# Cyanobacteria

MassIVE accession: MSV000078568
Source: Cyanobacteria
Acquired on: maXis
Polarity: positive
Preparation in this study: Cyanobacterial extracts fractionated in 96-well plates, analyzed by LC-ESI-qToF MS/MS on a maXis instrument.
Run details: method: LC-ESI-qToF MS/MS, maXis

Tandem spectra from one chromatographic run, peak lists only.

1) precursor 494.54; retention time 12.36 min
++++ >50%: [494.57]
++ 4-15%: [362.93, 226.95, 158.96]
+ <4%: [492.67, 492.55, 489.80, 363.13, 284.28, 270.32]

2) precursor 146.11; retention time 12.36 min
++++ >50%: [146.12, 131.96]
+++ 15-50%: [133.96, 123.96, 121.97, 105.95, 103.96, 100.11]
++ 4-15%: [101.12, 96.51]

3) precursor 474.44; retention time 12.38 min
++++ >50%: [474.47]
+++ 15-50%: [474.80, 471.33]
++ 4-15%: [474.83, 474.34, 474.30, 472.33, 471.44, 343.22, 270.99]

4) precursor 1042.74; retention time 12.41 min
++++ >50%: [906.83, 226.95]
+++ 15-50%: [974.82, 940.81, 770.85, 634.88, 498.90, 430.91, 362.93, 158.97]

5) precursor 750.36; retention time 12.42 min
++++ >50%: [711.38, 710.38, 709.38]
+++ 15-50%: [712.38]
++ 4-15%: [746.84, 713.37, 693.35, 685.44, 362.92, 226.95]

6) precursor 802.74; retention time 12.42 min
++++ >50%: [226.95]
+++ 15-50%: [430.91, 362.93, 294.94, 158.96]
++ 4-15%: [770.85, 702.85, 690.74, 566.89, 330.24]

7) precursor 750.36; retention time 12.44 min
++++ >50%: [711.38, 709.38]
+++ 15-50%: [710.38]
++ 4-15%: [747.84, 746.85, 713.40, 712.38, 693.34, 654.31, 226.95]

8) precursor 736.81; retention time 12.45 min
++++ >50%: [226.95]
+++ 15-50%: [736.50, 498.90, 430.91, 362.93]
++ 4-15%: [733.53, 567.89, 523.59, 294.94, 158.97]
